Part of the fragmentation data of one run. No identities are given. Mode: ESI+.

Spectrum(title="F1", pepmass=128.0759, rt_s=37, Mz=np.array([81.0340, 82.0374, 86.0605, 110.0321, 128.0762]), intensity=np.array([8, 37, 4, 100, 21]))

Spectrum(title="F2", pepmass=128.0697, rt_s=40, Mz=np.array([81.0340, 82.0374, 110.0321, 128.0694]), intensity=np.array([8, 36, 100, 12]))

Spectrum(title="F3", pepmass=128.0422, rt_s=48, Mz=np.array([82.0143, 86.9932, 100.0247, 105.0036, 110.0089, 118.0350, 123.0139]), intensity=np.array([64, 76, 100, 55, 24, 19, 4]))

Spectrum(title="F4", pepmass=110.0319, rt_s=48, Mz=np.array([82.0143, 86.9932, 100.0247, 105.0036]), intensity=np.array([43, 100, 75, 78]))

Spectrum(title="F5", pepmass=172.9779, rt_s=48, Mz=np.array([86.9932, 105.0037, 123.0141, 131.0191, 134.9989, 144.9828, 145.0347, 153.0095, 155.0189, 162.9938, 163.0452, 172.9762]), intensity=np.array([5, 25, 8, 11, 37, 7, 20, 27, 17, 100, 6, 7]))

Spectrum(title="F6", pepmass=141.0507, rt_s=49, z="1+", Mz=np.array([100.0247, 101.0087, 101.0255, 105.0036, 114.0402, 118.0351, 119.0191, 119.0360, 132.0506, 137.0295]), intensity=np.array([12, 9, 48, 4, 6, 7, 100, 31, 5, 42]))

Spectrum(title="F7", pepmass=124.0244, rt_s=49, Mz=np.array([83.0148, 100.0247, 101.0257, 118.0351, 119.0191, 119.0360]), intensity=np.array([9, 21, 100, 8, 30, 39]))

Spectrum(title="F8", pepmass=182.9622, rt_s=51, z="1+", Mz=np.array([105.0036, 116.9885, 134.9989, 144.9831, 153.0094, 162.9937, 165.0070, 172.9780]), intensity=np.array([4, 11, 100, 9, 58, 95, 6, 11]))

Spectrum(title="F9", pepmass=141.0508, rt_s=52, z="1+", Mz=np.array([84.0119, 102.0223, 115.0243, 119.0192, 119.9880, 120.0201, 120.0326, 133.0347, 137.0295, 137.9983, 138.0306]), intensity=np.array([8, 100, 13, 17, 5, 29, 59, 22, 5, 6, 13]))

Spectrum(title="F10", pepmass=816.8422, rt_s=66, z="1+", Mz=np.array([90.9771, 158.9641, 204.9570, 226.9514, 272.9442, 340.9317, 362.9261, 408.9191]), intensity=np.array([100, 44, 14, 66, 32, 7, 8, 19]))

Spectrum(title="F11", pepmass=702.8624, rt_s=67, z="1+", Mz=np.array([90.9771, 158.9640, 226.9512, 294.9385, 362.9259, 430.9133]), intensity=np.array([92, 64, 100, 7, 25, 6]))

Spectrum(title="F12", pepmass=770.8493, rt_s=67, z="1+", Mz=np.array([90.9771, 158.9640, 226.9512, 294.9384, 362.9259, 430.9134]), intensity=np.array([92, 68, 100, 5, 28, 13]))

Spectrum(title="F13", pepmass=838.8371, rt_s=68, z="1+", Mz=np.array([90.9771, 158.9640, 226.9513, 294.9385, 362.9260, 430.9134]), intensity=np.array([87, 69, 100, 6, 31, 25]))

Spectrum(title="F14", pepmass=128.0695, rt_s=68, Mz=np.array([82.0143, 85.0514, 86.0485, 86.0548, 86.9932, 100.0247, 105.0036, 110.0090, 111.0499, 118.0351, 123.0139, 128.0693]), intensity=np.array([19, 33, 26, 39, 28, 43, 30, 6, 2, 10, 4, 100]))

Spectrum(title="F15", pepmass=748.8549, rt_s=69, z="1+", Mz=np.array([90.9771, 158.9641, 204.9570, 226.9513, 272.9442, 340.9316, 362.9260, 408.9190]), intensity=np.array([100, 41, 13, 65, 33, 9, 5, 16]))

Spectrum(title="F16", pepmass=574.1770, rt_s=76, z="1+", Mz=np.array([144.9930, 185.0421, 186.0454, 203.0526, 204.0560, 232.0613, 233.0643, 250.0587, 251.0603, 293.0717, 365.1053, 366.1087]), intensity=np.array([10, 10, 4, 21, 9, 100, 62, 5, 7, 5, 38, 58]))

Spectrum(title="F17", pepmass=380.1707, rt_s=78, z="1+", Mz=np.array([139.0727, 171.0989, 210.0795]), intensity=np.array([100, 44, 14]))

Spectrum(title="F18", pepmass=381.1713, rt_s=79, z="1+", Mz=np.array([127.0729, 139.0727, 140.0685, 140.0780, 171.0989, 172.1034, 210.0795, 211.0815, 243.1205, 255.1195]), intensity=np.array([7, 100, 6, 32, 35, 20, 21, 10, 7, 6]))

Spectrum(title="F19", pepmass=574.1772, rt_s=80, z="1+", Mz=np.array([144.9930, 185.0421, 186.0454, 203.0527, 204.0561, 232.0614, 233.0645, 250.0587, 251.0610, 292.0697, 293.0715, 365.1054, 366.1089]), intensity=np.array([10, 10, 4, 22, 8, 100, 58, 7, 11, 4, 7, 40, 60]))

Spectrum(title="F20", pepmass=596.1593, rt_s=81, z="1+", Mz=np.array([185.0417, 203.0526, 210.0795, 254.0433, 314.0514, 326.0513, 365.1054]), intensity=np.array([6, 16, 11, 100, 10, 8, 55]))

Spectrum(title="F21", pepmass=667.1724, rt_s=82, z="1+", Mz=np.array([210.0802, 250.0594, 251.0618, 266.0371, 267.0396, 284.0474, 285.0500, 457.0985, 458.1015]), intensity=np.array([5, 5, 4, 41, 19, 26, 12, 53, 100]))

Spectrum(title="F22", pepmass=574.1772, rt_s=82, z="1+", Mz=np.array([144.9930, 185.0418, 186.0455, 203.0527, 204.0560, 232.0614, 233.0645, 250.0591, 251.0608, 292.0697, 293.0714, 365.1054, 366.1088]), intensity=np.array([10, 10, 5, 19, 9, 100, 61, 13, 19, 7, 15, 43, 64]))

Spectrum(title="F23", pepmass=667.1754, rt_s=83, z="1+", Mz=np.array([210.0792, 250.0597, 251.0625, 266.0365, 267.0400, 284.0470, 285.0508, 457.0984, 458.1016]), intensity=np.array([5, 6, 5, 39, 19, 24, 12, 49, 100]))

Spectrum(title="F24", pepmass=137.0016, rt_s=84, Mz=np.array([76.9987, 79.0217, 86.0039, 95.0091, 107.0002, 108.9949, 116.0053, 120.0014]), intensity=np.array([31, 7, 81, 13, 51, 8, 100, 5]))

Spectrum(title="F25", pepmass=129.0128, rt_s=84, Mz=np.array([99.0113, 100.0009, 101.0052, 108.0164]), intensity=np.array([46, 9, 10, 100]))

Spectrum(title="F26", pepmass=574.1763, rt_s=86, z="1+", Mz=np.array([144.9933, 185.0424, 203.0529, 204.0574, 232.0615, 233.0649, 250.0591, 251.0610, 268.0698, 269.0713, 292.0692, 293.0715, 323.0791, 353.0935, 365.1053, 366.1088, 443.1194]), intensity=np.array([10, 10, 19, 10, 100, 63, 28, 37, 5, 9, 17, 29, 11, 4, 41, 65, 8]))

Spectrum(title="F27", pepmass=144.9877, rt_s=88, Mz=np.array([72.9377, 79.0218, 90.9481, 99.0115, 108.0167, 114.9863, 115.9815, 116.9093, 123.9914, 131.0070, 134.9197, 138.0181]), intensity=np.array([5, 46, 7, 8, 100, 27, 9, 6, 31, 4, 32, 6]))

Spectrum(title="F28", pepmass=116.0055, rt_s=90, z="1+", Mz=np.array([70.0658, 76.9989, 79.0218, 86.0041, 95.0093, 107.0003, 108.9952, 116.0055]), intensity=np.array([12, 29, 9, 100, 26, 10, 5, 29]))

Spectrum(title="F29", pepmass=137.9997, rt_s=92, Mz=np.array([86.0041, 99.0115, 100.0012, 101.0056, 108.0168, 117.0032]), intensity=np.array([5, 7, 5, 5, 100, 5]))

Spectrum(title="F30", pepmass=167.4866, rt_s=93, Mz=np.array([78.0139, 79.0217, 99.0115, 108.0167, 129.0128, 138.0180, 150.9509]), intensity=np.array([6, 6, 10, 100, 8, 33, 5]))

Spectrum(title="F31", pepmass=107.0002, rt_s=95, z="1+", Mz=np.array([76.9988, 79.0218, 86.0041, 95.0093]), intensity=np.array([35, 9, 100, 22]))

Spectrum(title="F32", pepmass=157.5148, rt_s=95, Mz=np.array([76.9988, 79.0218, 86.0041, 95.0093, 107.0003, 116.0055, 125.0106, 127.0727]), intensity=np.array([7, 70, 19, 6, 28, 100, 10, 5]))

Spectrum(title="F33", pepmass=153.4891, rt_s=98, Mz=np.array([72.9378, 74.9316, 78.0140, 79.0218, 90.9482, 115.9815, 138.9511, 150.9511]), intensity=np.array([5, 6, 5, 100, 5, 6, 4, 30]))

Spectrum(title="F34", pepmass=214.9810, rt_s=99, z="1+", Mz=np.array([116.0055, 139.9543, 146.0068, 154.9777, 157.9649, 172.9884, 214.9812]), intensity=np.array([4, 9, 5, 81, 11, 100, 11]))

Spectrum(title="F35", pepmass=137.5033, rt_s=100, Mz=np.array([76.9985, 79.0214, 86.0037, 97.9947, 99.0112, 99.9895, 100.0005, 106.9998, 107.9976, 108.0162, 108.9943, 110.9958, 116.0048, 129.0122]), intensity=np.array([51, 7, 58, 17, 98, 9, 6, 99, 14, 100, 4, 10, 9, 6]))

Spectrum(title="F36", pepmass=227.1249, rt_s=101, Mz=np.array([137.0116, 139.0087, 139.0726, 155.0222, 157.0193, 165.0065, 167.0034, 185.0140, 195.0988, 227.1247]), intensity=np.array([8, 29, 20, 4, 14, 14, 53, 11, 100, 66]))

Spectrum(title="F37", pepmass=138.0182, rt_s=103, Mz=np.array([86.0040, 99.0115, 100.0012, 101.0055, 108.0167, 116.0054, 117.0031]), intensity=np.array([7, 7, 5, 4, 100, 6, 7]))

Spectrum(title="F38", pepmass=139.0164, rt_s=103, Mz=np.array([72.0562, 97.0512, 100.0099, 101.0056, 108.0167, 109.0150, 110.0463, 118.0017, 131.0071]), intensity=np.array([13, 100, 6, 11, 21, 78, 37, 7, 5]))

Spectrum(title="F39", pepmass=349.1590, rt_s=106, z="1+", Mz=np.array([127.0728, 139.0727, 140.0456, 157.0718, 185.0671, 200.0665, 211.0938, 223.0937, 349.1582]), intensity=np.array([6, 25, 6, 4, 5, 5, 100, 54, 7]))

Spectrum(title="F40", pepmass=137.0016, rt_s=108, Mz=np.array([76.9987, 79.0217, 86.0039, 95.0091, 107.0001, 108.9949, 116.0052, 120.0014]), intensity=np.array([30, 7, 81, 14, 47, 7, 100, 6]))

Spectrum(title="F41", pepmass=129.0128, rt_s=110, Mz=np.array([99.0115, 100.0012, 101.0054, 108.0167]), intensity=np.array([15, 9, 9, 100]))

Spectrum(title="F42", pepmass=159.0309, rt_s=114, Mz=np.array([76.9989, 79.0219, 81.0176, 86.0041, 86.0604, 87.0019, 87.0639, 88.0005, 95.0092, 96.0073, 107.0003, 107.9978, 108.9966, 109.9928, 113.0712, 116.0055, 117.0033, 118.0018, 125.0107, 126.0085, 127.0073, 159.0280]), intensity=np.array([4, 47, 40, 24, 4, 14, 4, 9, 14, 5, 20, 23, 15, 4, 5, 99, 100, 53, 12, 15, 5, 5]))

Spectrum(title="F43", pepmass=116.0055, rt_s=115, Mz=np.array([70.0658, 76.9989, 79.0218, 86.0041, 95.0093, 107.0003, 108.9953, 116.0055]), intensity=np.array([13, 25, 9, 100, 35, 9, 5, 30]))

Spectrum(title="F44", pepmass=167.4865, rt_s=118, Mz=np.array([78.0140, 79.0218, 99.0115, 108.0168, 129.0128, 134.9198, 134.9562, 138.0181, 150.9510, 152.9302]), intensity=np.array([13, 14, 8, 100, 6, 11, 4, 36, 11, 10]))

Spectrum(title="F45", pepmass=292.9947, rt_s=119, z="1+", Mz=np.array([139.9543, 154.9778, 157.9648, 172.9884, 214.9811, 232.9917]), intensity=np.array([4, 82, 5, 100, 76, 66]))

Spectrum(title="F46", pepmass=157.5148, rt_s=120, Mz=np.array([76.9988, 79.0218, 86.0041, 86.0606, 95.0093, 107.0003, 116.0055, 125.0107]), intensity=np.array([6, 33, 22, 6, 9, 24, 100, 11]))

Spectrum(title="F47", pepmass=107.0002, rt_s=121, Mz=np.array([76.9988, 79.0218, 86.0041, 95.0093]), intensity=np.array([23, 8, 100, 30]))

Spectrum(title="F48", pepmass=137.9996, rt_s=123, Mz=np.array([86.0040, 87.0019, 99.0115, 100.0012, 101.0055, 108.0168, 108.9950, 116.0054, 117.0032]), intensity=np.array([13, 5, 8, 5, 5, 100, 5, 9, 12]))

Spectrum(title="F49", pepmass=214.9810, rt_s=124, Mz=np.array([139.9543, 140.0342, 154.9778, 157.9649, 172.9884, 214.9812]), intensity=np.array([10, 7, 84, 11, 100, 11]))

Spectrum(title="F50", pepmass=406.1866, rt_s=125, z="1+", Mz=np.array([127.0728, 139.0727, 197.1145]), intensity=np.array([34, 50, 100]))

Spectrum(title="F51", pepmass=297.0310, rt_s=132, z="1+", Mz=np.array([137.0117, 155.0223, 191.0222, 193.0379, 197.0150, 209.0329, 219.0171, 237.0277, 255.0382]), intensity=np.array([47, 24, 40, 11, 7, 6, 29, 100, 17]))

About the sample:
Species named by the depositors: Streptomyces
MS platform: Q Exactive
Extract: methanol
Study: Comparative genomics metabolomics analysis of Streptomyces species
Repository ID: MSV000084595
